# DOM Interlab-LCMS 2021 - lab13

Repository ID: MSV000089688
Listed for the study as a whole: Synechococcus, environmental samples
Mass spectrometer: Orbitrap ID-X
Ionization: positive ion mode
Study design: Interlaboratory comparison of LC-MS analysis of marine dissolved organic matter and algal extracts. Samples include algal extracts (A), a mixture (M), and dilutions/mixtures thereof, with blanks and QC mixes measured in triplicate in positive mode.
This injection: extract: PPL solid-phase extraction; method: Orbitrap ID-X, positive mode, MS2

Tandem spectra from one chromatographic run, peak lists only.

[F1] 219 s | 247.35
130.19   0.042
158.22   0.227
160.23   0.057
173.54   0.058
173.55   0.046
187.27   1.000
187.30   0.049
201.30   0.042
229.32   0.057
231.31   0.070
247.35   0.699
247.38   0.050
247.39   0.330
247.43   0.135

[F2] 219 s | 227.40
55.11   0.097
83.17   0.071
100.21   1.000
209.37   0.181
227.40   0.404

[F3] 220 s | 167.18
57.02   0.091
57.09   0.051
79.13   0.056
85.04   1.000
93.16   0.054
103.07   0.204
107.16   0.057
107.19   0.078
121.10   0.108
126.11   0.057
144.14   0.058
149.24   0.054
167.19   0.071
167.24   0.049

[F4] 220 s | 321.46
136.19   0.042
173.55   0.054
229.32   0.093
230.33   0.133
261.38   0.046
271.38   0.048
289.40   0.990
290.41   0.084
303.43   0.125
304.42   0.041
321.43   0.068
321.46   1.000
321.50   0.218
321.54   0.111

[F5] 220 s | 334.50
59.11   0.135
86.15   0.080
100.17   0.064
102.16   0.286
114.17   0.061
128.20   0.272
146.23   0.213
174.25   0.735
188.28   0.783
256.39   0.084
316.47   0.132
334.46   0.086
334.50   1.000
334.53   0.491

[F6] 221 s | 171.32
55.11   0.244
69.10   0.145
72.12   0.760
79.13   0.289
83.17   0.218
89.16   0.544
95.14   0.149
97.10   0.345
111.15   0.273
120.14   0.138
130.29   0.213
148.17   0.209
149.12   0.276
171.32   1.000

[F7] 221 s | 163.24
79.13   0.110
95.14   0.154
105.14   1.000
105.17   0.248
121.22   0.108
130.21   0.108
133.23   0.381
135.21   0.128
145.24   0.287
163.20   0.119
163.24   0.357
163.25   0.312
163.27   0.425
163.28   0.215

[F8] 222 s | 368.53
122.13   0.158
144.21   0.203
173.55   0.132
191.24   0.163
239.29   0.172
327.40   0.331
336.46   0.124
350.51   0.180
351.47   0.186
351.50   0.207
368.50   0.219
368.54   0.472
368.57   1.000
368.60   0.178

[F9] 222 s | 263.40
70.13   0.097
144.22   0.099
158.25   0.214
174.26   0.088
185.29   0.062
198.27   0.083
213.31   0.431
216.30   0.039
216.32   0.180
231.34   0.326
245.37   0.287
263.36   0.051
263.40   1.000
263.44   0.040

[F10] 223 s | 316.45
87.13   0.395
149.21   0.118
150.21   0.117
173.54   0.243
183.28   0.106
216.34   0.239
256.25   0.106
281.38   0.139
299.41   0.114
316.45   0.115
316.47   0.903
316.49   0.288
316.50   1.000
316.52   0.815

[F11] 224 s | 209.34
59.11   1.000
85.04   0.253
86.05   0.036
89.15   0.366
103.07   0.051
103.18   0.511
133.22   0.103
144.14   0.044
191.31   0.142
209.30   0.035
209.34   0.101
209.34   0.101
209.36   0.035
209.37   0.084

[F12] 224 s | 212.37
84.16   0.190
85.04   0.046
89.04   0.040
138.26   0.630
180.28   0.034
212.30   0.020
212.34   0.048
212.37   1.000

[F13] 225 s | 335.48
59.11   0.143
86.15   0.080
88.13   0.059
100.18   0.085
102.16   0.347
114.17   0.077
128.20   0.381
146.23   0.276
174.25   0.945
188.28   1.000
189.28   0.066
335.48   0.141
335.49   0.098
335.53   0.057

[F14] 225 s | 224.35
58.12   0.104
79.13   0.142
91.14   0.097
93.16   0.433
98.07   0.086
114.08   1.000
121.18   0.222
132.10   0.193
142.10   0.563
160.13   0.292
165.22   0.332
206.32   0.114
224.35   0.993
224.39   0.423

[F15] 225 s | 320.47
173.55   0.043
202.32   0.080
230.38   0.477
240.38   0.041
243.35   0.039
258.40   0.231
276.43   0.090
289.40   0.173
302.44   0.039
303.43   0.121
320.43   0.050
320.47   1.000
320.50   0.899
320.54   0.416

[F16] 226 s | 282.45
173.54   0.047
176.28   0.034
204.30   0.076
208.34   0.059
222.33   0.047
222.37   0.036
232.33   0.042
250.35   0.199
264.38   0.065
264.42   0.064
269.38   0.059
282.41   0.286
282.45   1.000
282.49   0.171

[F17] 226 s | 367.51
122.13   0.121
144.21   0.138
191.24   0.140
303.40   0.143
317.43   0.143
327.40   0.203
335.46   0.495
349.49   0.289
350.47   0.243
351.47   0.151
351.49   0.131
367.51   1.000
367.55   0.911
367.59   0.307

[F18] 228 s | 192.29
82.10   0.076
87.08   0.102
91.14   0.411
100.12   0.179
100.21   0.088
105.11   0.109
108.07   0.073
110.12   0.100
128.15   0.659
132.21   0.081
160.23   1.000
192.29   0.321
192.33   0.300
192.37   0.406

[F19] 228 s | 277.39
71.12   0.021
81.11   0.017
113.17   0.017
120.16   0.016
147.20   0.029
148.19   0.102
202.32   0.015
217.35   0.016
245.37   0.034
259.36   0.018
259.40   0.017
277.39   1.000
277.43   0.215
277.47   0.016

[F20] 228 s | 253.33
88.13   1.000
150.17   0.240
165.27   0.072
167.21   0.055
191.34   0.103
193.25   0.146
204.23   0.051
217.35   0.089
221.31   0.058
235.35   0.060
235.38   0.087
253.33   0.054
253.37   0.126
253.41   0.321

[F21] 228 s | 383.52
273.36   0.067
275.38   0.075
291.39   0.084
305.41   0.060
307.43   0.067
319.41   0.166
323.44   0.054
333.44   0.129
351.47   0.647
352.47   0.115
365.50   0.152
383.52   1.000
383.56   0.101
383.71   0.090

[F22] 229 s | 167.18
57.02   0.072
57.09   0.038
79.13   0.037
85.04   1.000
103.07   0.260
107.19   0.050
121.10   0.112
121.22   0.042
126.11   0.045
140.21   0.082
149.22   0.036
149.24   0.039
167.25   0.137
167.27   0.040

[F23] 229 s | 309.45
59.11   0.301
120.20   0.132
162.24   0.066
231.34   0.073
245.25   0.123
259.36   0.090
264.38   0.065
277.39   0.187
291.39   0.086
291.42   0.239
292.41   0.171
309.41   0.098
309.45   1.000
309.49   0.358

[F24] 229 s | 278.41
120.20   0.102
173.54   0.106
204.34   0.047
218.33   0.101
219.27   0.278
246.36   0.071
260.39   0.078
260.42   0.053
261.38   0.087
278.38   0.160
278.40   0.271
278.41   1.000
278.45   0.720
278.49   0.191

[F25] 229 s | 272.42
70.13   0.134
146.84   0.097
152.22   0.127
173.55   0.099
237.35   0.137
254.39   0.135
254.43   0.124
255.38   0.111
272.36   0.219
272.38   0.105
272.40   0.346
272.42   0.229
272.43   1.000
272.45   0.349

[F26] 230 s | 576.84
99.14   0.048
115.20   0.046
120.20   0.496
121.20   0.046
155.19   0.166
161.70   0.047
173.54   0.468
180.28   1.000
181.23   0.054
181.28   0.103
187.24   0.087
340.23   0.045
425.71   0.050
475.28   0.047

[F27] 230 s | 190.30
81.15   0.366
109.17   0.413
111.15   0.196
120.20   0.275
127.20   0.209
137.20   0.875
149.17   0.301
155.22   0.354
162.22   0.679
173.25   1.000
173.54   0.117
190.24   0.292
190.29   0.084
190.31   0.141

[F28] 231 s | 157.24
55.07   0.135
57.02   0.647
69.14   0.134
79.13   0.426
93.16   0.769
97.16   1.000
98.09   0.100
111.19   0.362
116.08   0.100
121.18   0.230
139.21   0.690
139.23   0.173
157.24   0.171
157.26   0.138

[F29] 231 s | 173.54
67.12   0.128
79.13   0.159
81.15   0.950
83.13   0.119
85.11   0.086
93.16   0.082
109.17   1.000
110.18   0.103
111.15   0.365
127.20   0.242
137.20   0.950
138.20   0.099
155.22   0.216
173.25   0.091

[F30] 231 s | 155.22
67.12   0.237
73.01   0.353
81.15   0.711
83.13   0.385
91.04   0.284
109.17   0.414
111.15   0.915
114.08   0.317
114.20   1.000
129.18   0.273
132.11   0.207
137.20   0.261
155.22   0.601
155.31   0.219

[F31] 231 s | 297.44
74.13   0.375
136.21   0.455
137.20   0.182
173.54   0.084
179.25   0.513
196.29   1.000
233.16   0.124
237.36   0.227
256.52   0.087
279.41   0.109
280.40   0.132
297.44   0.549
297.48   0.276
297.52   0.083

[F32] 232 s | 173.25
55.07   0.089
55.11   0.056
67.12   0.104
79.13   0.127
81.15   0.884
83.13   0.094
85.11   0.072
85.15   0.091
109.17   1.000
111.15   0.323
127.20   0.223
137.20   0.972
155.22   0.186
173.25   0.120

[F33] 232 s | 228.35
80.13   0.097
93.16   0.096
95.18   0.208
119.20   0.167
122.22   1.000
133.23   0.156
136.25   0.277
150.24   0.127
154.28   0.205
182.30   0.621
210.36   0.164
228.33   0.104
228.35   0.515
228.39   0.782

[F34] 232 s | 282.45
96.18   0.021
162.25   0.023
176.28   0.030
190.27   0.021
208.34   0.052
222.37   0.022
236.40   0.021
250.36   0.056
250.39   0.042
264.38   0.078
264.42   0.065
282.41   0.123
282.45   1.000
282.49   0.131

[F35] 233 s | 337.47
161.27   0.073
173.54   0.069
233.16   0.041
247.39   0.059
261.38   0.067
275.41   0.056
292.41   0.049
293.44   0.040
305.42   0.171
319.45   0.137
320.43   0.055
337.47   1.000
337.51   0.392
337.55   0.170

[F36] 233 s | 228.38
80.13   0.081
93.16   0.084
95.18   0.198
119.20   0.166
122.22   1.000
133.23   0.143
136.25   0.269
150.24   0.123
154.28   0.184
182.30   0.673
210.36   0.148
228.33   0.091
228.35   0.527
228.39   0.684

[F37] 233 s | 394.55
173.54   0.395
271.36   0.150
317.43   0.130
345.45   0.125
353.49   0.131
363.48   0.137
376.52   0.125
377.51   0.447
377.55   0.181
394.51   0.164
394.55   0.426
394.58   1.000
394.61   0.707
394.74   0.160

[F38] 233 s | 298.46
87.13   0.085
127.16   0.172
136.21   0.087
179.25   0.085
197.30   0.128
199.26   0.112
240.40   1.000
266.37   0.100
280.40   0.097
280.43   0.118
298.42   0.287
298.44   0.216
298.46   0.512
298.50   0.867

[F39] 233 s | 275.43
72.15   0.509
84.13   0.140
116.19   0.268
144.21   0.350
158.24   0.075
159.22   0.055
173.54   0.111
176.27   1.000
212.15   0.122
275.32   0.087
275.38   0.061
275.41   0.247
275.43   0.076
275.45   0.055

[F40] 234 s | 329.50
70.13   0.565
99.08   0.893
110.17   0.368
116.19   0.424
169.25   0.381
173.54   0.434
238.14   0.570
256.41   0.667
267.39   0.426
277.38   0.606
295.41   1.000
312.49   0.501
313.40   0.460
313.44   0.732

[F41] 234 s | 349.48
158.27   0.072
173.54   0.251
222.37   0.090
273.39   0.307
289.40   0.150
303.44   0.089
305.45   0.077
317.43   0.267
331.46   0.229
331.49   0.110
333.48   0.078
349.49   1.000
349.52   0.928
349.56   0.268

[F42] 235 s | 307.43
113.17   0.091
115.15   0.046
173.54   0.053
229.32   0.063
247.35   0.094
257.35   0.216
261.38   0.044
275.38   0.700
275.41   0.044
289.40   0.106
289.44   0.062
307.43   1.000
307.47   0.435
307.51   0.112

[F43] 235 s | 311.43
124.20   1.000
135.18   0.115
138.19   0.113
161.26   0.164
173.54   0.158
209.32   0.115
235.34   0.450
265.38   0.126
279.37   0.341
293.40   0.092
294.43   0.071
311.43   0.567
311.47   0.473
311.51   0.137

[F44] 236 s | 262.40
75.12   0.062
102.16   0.043
173.54   0.033
181.27   0.035
199.29   0.043
220.35   0.031
244.38   0.059
245.20   0.062
245.37   0.128
262.37   0.084
262.40   1.000
262.44   0.651
262.48   0.033
262.51   0.045

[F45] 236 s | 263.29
202.31   0.086
203.32   0.068
217.31   0.050
217.35   0.080
227.34   0.056
230.33   0.049
231.31   0.098
231.34   0.086
240.26   0.111
245.20   0.052
245.37   0.947
263.36   0.303
263.40   1.000
263.44   0.153

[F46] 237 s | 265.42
173.55   0.034
177.28   0.039
178.29   0.034
202.32   0.024
203.32   0.030
205.30   0.030
219.37   0.364
233.32   0.047
233.36   0.025
247.35   0.078
247.39   0.747
248.37   0.055
265.38   0.258
265.42   1.000

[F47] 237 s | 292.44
173.54   0.048
215.33   0.038
232.36   0.043
251.30   0.034
251.39   0.030
260.39   0.117
274.38   0.023
274.41   0.036
274.45   0.027
275.41   0.060
292.41   0.131
292.44   1.000
292.48   0.766
292.52   0.050

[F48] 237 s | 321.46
69.10   0.407
83.13   0.333
87.13   0.534
211.20   0.573
263.40   0.245
273.36   0.245
273.39   0.362
278.41   0.271
291.38   0.788
291.42   0.770
305.41   1.000
305.45   0.986
306.40   0.446
306.44   0.460

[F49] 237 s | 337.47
122.19   0.088
201.30   0.088
229.32   0.128
231.34   0.129
236.35   0.081
247.35   0.131
261.38   0.102
275.38   0.256
289.40   0.385
307.43   1.000
308.44   0.123
321.46   0.333
322.45   0.119
323.44   0.079

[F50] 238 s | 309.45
59.11   0.190
173.54   0.048
191.31   0.051
192.29   0.184
204.30   0.047
231.34   0.054
235.34   0.049
259.36   0.081
277.39   0.186
291.42   0.232
292.41   0.087
309.42   0.077
309.45   1.000
309.49   0.291

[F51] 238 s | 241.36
70.13   0.594
84.13   0.652
116.09   0.060
130.22   1.000
132.11   0.088
142.23   0.049
160.13   0.058
163.24   0.043
181.27   0.051
181.28   0.230
209.30   0.128
223.33   0.083
241.36   0.252
241.39   0.183

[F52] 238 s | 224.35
57.00   0.109
58.12   0.113
79.13   0.153
93.16   0.440
114.08   1.000
121.18   0.164
132.11   0.162
142.10   0.511
160.13   0.224
164.23   0.115
165.22   0.301
224.35   0.874
224.39   0.453
224.42   0.146

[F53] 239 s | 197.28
55.07   0.437
79.13   0.326
81.15   0.244
105.17   0.286
107.16   0.249
109.17   0.453
123.20   0.468
133.23   0.256
137.20   0.770
151.23   1.000
169.25   0.465
179.25   0.316
179.28   0.331
197.31   0.246

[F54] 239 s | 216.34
71.12   0.134
99.14   1.000
105.14   0.111
135.21   0.119
140.25   0.060
158.27   0.088
163.24   0.194
170.26   0.074
181.27   0.375
198.29   0.067
199.29   0.128
216.32   0.154
216.34   0.047
216.35   0.078

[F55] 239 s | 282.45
70.13   0.060
84.13   0.055
103.16   0.052
130.22   0.134
131.18   0.090
149.21   0.048
208.34   0.080
220.31   0.078
241.36   0.090
264.38   0.086
264.42   0.064
282.41   0.161
282.45   1.000
282.49   0.396

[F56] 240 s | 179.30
55.99   0.097
59.11   1.000
81.15   0.086
91.14   0.098
103.18   0.352
105.17   0.142
109.17   0.092
115.09   0.202
133.23   0.124
137.20   0.121
151.22   0.087
179.25   0.095
179.28   0.139
179.30   0.101

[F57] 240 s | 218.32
56.11   0.050
84.13   0.673
98.16   0.207
115.09   0.052
116.19   0.410
126.18   0.033
144.21   1.000
158.24   0.165
176.27   0.108
177.15   0.053
186.26   0.076
218.33   0.032
218.37   0.124

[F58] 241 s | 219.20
84.13   0.510
85.13   0.369
98.16   0.131
99.16   0.155
116.19   0.253
117.19   0.344
144.21   0.471
145.21   0.968
159.24   0.152
173.12   0.323
201.30   0.194
219.29   0.541
219.33   0.834
219.37   1.000

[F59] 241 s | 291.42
173.55   0.118
174.23   0.104
231.34   0.089
232.31   0.220
245.37   0.073
247.39   0.059
250.33   0.111
251.29   0.066
259.33   0.090
259.36   0.114
273.39   0.099
291.39   0.662
291.42   1.000
291.46   0.460

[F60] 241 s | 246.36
85.11   0.059
86.18   0.096
172.25   0.066
177.15   0.052
185.27   0.352
200.31   0.440
202.32   0.156
211.31   0.050
228.33   0.664
229.33   0.049
246.36   0.902
246.39   1.000
246.41   0.118
246.43   0.543

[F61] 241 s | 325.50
124.20   0.113
136.21   1.000
153.25   0.679
155.22   0.180
218.33   0.201
247.35   0.129
250.39   0.163
278.41   0.449
307.43   0.177
307.47   0.156
308.42   0.115
325.46   0.289
325.50   0.524
325.54   0.250

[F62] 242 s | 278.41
160.27   0.048
173.54   0.032
201.25   0.034
214.13   0.024
218.33   0.044
219.27   0.131
246.36   0.046
260.39   0.029
261.38   0.055
264.35   0.022
278.38   0.058
278.41   1.000
278.45   0.529
278.49   0.104

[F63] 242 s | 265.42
72.15   0.546
173.54   0.044
177.28   0.037
203.32   0.028
205.30   0.030
219.37   0.333
229.36   0.029
233.32   0.027
247.35   0.078
247.39   0.572
248.37   0.055
252.34   0.061
265.38   0.269
265.42   1.000

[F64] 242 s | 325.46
124.20   0.123
136.21   1.000
153.25   0.655
155.22   0.146
218.33   0.220
247.35   0.190
250.39   0.142
278.41   0.461
307.43   0.192
307.47   0.177
308.42   0.113
325.46   0.341
325.50   0.705
325.54   0.273

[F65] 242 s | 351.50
120.20   0.119
160.26   0.267
228.33   0.105
291.42   0.096
302.40   0.099
319.45   0.221
333.44   0.078
333.47   0.144
334.46   0.114
335.46   0.143
351.47   0.208
351.50   1.000
351.54   0.727
351.58   0.183

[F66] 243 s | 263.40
173.54   0.052
202.31   0.055
203.28   0.038
217.35   0.174
230.33   0.078
231.31   0.048
231.34   0.080
245.30   0.081
245.37   0.716
246.36   0.070
263.36   0.252
263.40   1.000
263.43   0.067
263.44   0.107

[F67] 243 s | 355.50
246.36   0.164
264.35   0.156
305.42   0.168
306.40   0.221
320.43   0.204
321.42   0.195
321.45   0.185
323.44   0.227
337.47   0.256
338.46   0.298
338.50   0.243
355.50   0.569
355.54   1.000
355.58   0.164

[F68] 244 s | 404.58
173.54   0.211
173.55   0.188
196.27   0.204
209.29   0.105
224.29   0.534
242.32   0.423
272.36   0.156
309.40   0.142
323.43   0.205
351.46   0.128
369.48   0.256
404.54   0.195
404.58   0.790
404.61   1.000

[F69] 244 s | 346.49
99.14   0.071
173.54   0.118
173.55   0.141
205.29   0.074
293.39   0.099
305.45   0.106
311.42   0.193
315.41   0.077
328.46   0.275
346.47   0.088
346.48   0.179
346.51   1.000
346.55   0.962
346.58   0.101

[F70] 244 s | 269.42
95.18   0.153
97.16   0.164
121.22   0.183
135.21   0.192
173.54   0.884
224.35   0.143
228.46   0.205
251.45   0.164
252.37   0.187
269.37   0.658
269.38   0.145
269.42   1.000
269.45   0.470
269.46   0.415

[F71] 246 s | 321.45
175.26   0.032
229.32   0.051
243.35   0.027
245.37   0.067
247.35   0.033
259.40   0.030
261.38   0.025
275.41   0.037
277.43   0.078
289.40   0.125
303.43   0.236
321.45   0.390
321.46   1.000
321.50   0.220

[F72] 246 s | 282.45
89.15   1.000
133.22   0.465
177.29   0.099
194.31   0.047
250.35   0.047
282.41   0.080
282.45   0.425
282.49   0.105

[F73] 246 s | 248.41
85.04   0.045
100.17   0.100
174.23   0.039
174.26   0.114
188.28   0.045
190.31   0.148
212.35   0.043
217.31   0.063
230.38   0.146
231.34   0.065
248.32   0.044
248.37   0.292
248.41   1.000
248.45   0.100

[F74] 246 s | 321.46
173.54   0.025
173.55   0.035
229.32   0.032
245.37   0.054
247.35   0.029
259.40   0.033
261.38   0.030
277.43   0.064
289.40   0.113
303.43   0.223
321.45   0.301
321.46   1.000
321.50   0.178
321.54   0.040

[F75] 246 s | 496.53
173.54   0.172
173.55   0.211
179.24   0.765
180.25   0.398
207.26   0.445
208.27   0.494
236.30   0.176
281.40   0.163
309.42   0.343
337.44   0.164
464.47   1.000
465.48   0.226
496.53   0.531
496.72   0.157

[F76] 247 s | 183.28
71.12   0.273
81.15   0.123
93.16   0.084
95.18   0.145
97.16   0.172
99.14   1.000
123.20   0.202
125.18   0.243
127.20   0.178
137.23   0.161
141.23   0.093
155.26   0.208
165.25   0.242
183.28   0.536

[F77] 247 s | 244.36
81.15   0.153
93.16   0.130
111.15   0.140
156.26   0.144
167.24   0.241
170.29   0.209
173.55   0.177
209.29   0.223
227.32   0.171
244.34   0.285
244.37   0.583
244.40   0.422
244.41   1.000
244.43   0.296

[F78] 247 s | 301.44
86.18   0.052
89.15   1.000
90.15   0.476
98.16   0.276
133.22   0.436
134.22   0.347
177.29   0.097
178.29   0.145
240.39   0.059
241.36   0.079
284.46   0.985
301.42   0.048
301.44   0.076
301.45   0.079

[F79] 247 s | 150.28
91.14   1.000
119.20   0.222
150.28   0.131

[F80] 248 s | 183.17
71.12   0.277
81.15   0.119
95.18   0.150
97.16   0.178
99.14   1.000
114.08   0.117
123.20   0.206
125.18   0.248
127.20   0.162
137.23   0.175
141.23   0.090
155.26   0.209
165.25   0.225
183.28   0.543

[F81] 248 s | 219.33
89.15   0.122
99.14   0.121
100.15   0.106
106.17   0.072
113.17   0.118
166.26   0.097
169.22   0.147
173.12   0.130
184.29   0.498
201.15   0.097
201.30   0.102
219.33   1.000
219.37   0.555
219.39   0.076

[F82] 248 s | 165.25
67.12   0.409
81.15   0.197
91.14   0.245
95.14   0.222
95.18   0.244
105.17   0.150
109.17   0.197
109.21   0.377
119.20   0.609
123.20   0.442
137.23   1.000
147.23   0.448
165.25   0.713
165.29   0.147

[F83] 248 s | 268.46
176.25   0.038
190.27   0.044
194.31   0.047
208.30   0.053
222.37   0.040
236.33   0.077
236.36   0.036
250.36   0.041
250.39   0.078
250.43   0.130
268.38   0.097
268.42   0.352
268.43   0.063
268.46   1.000

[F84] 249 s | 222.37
58.12   0.077
119.17   0.089
135.18   0.075
161.24   0.064
162.25   0.154
163.20   0.064
173.55   0.061
176.28   0.146
190.27   0.165
204.30   0.286
204.34   0.082
222.33   1.000
222.37   0.970
222.41   0.206

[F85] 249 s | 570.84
83.13   0.120
124.20   0.424
142.23   0.130
146.85   0.057
146.85   0.048
150.28   0.039
170.25   0.068
173.54   0.046
174.25   0.052
174.29   1.000
175.29   0.072
188.31   0.040
570.80   0.049
570.85   0.066

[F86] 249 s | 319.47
84.13   0.458
98.16   0.771
116.19   0.273
144.21   0.466
176.27   0.190
195.27   0.109
241.36   0.292
255.35   0.229
269.38   0.197
287.41   0.132
301.44   1.000
302.44   0.103
319.45   0.187
319.48   0.332

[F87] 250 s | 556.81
83.13   0.110
124.20   0.166
150.28   0.053
156.26   0.040
160.26   0.083
173.54   0.187
174.29   1.000
175.29   0.123
218.32   0.070
352.55   0.054
366.58   0.066
367.58   0.042
556.76   0.055
556.81   0.047

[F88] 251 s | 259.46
55.11   0.090
100.21   1.000
111.15   0.109
155.10   0.122
173.12   0.325
173.54   0.194
191.15   0.181
196.16   0.147
209.37   0.122
227.40   0.084
259.37   0.117
259.40   0.185
259.44   0.199
259.46   0.992

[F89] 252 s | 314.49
87.13   0.300
89.15   0.628
103.14   1.000
131.20   0.178
133.22   0.273
149.21   0.136
175.27   0.141
177.29   0.140
226.37   0.146
240.40   0.447
251.40   0.135
297.45   0.515
314.49   0.147
314.51   0.761

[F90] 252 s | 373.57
129.22   0.029
173.54   0.027
186.28   0.066
227.36   0.151
271.40   0.147
293.39   0.021
311.42   0.023
314.49   0.092
339.44   0.040
357.47   0.021
358.53   0.043
373.51   0.050
373.55   0.054
373.57   1.000

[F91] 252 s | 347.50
227.34   0.049
242.34   0.068
255.37   0.064
283.39   0.043
287.42   0.054
313.40   0.036
315.45   1.000
316.45   0.141
347.47   0.064
347.50   0.721
347.54   0.079
347.58   0.052
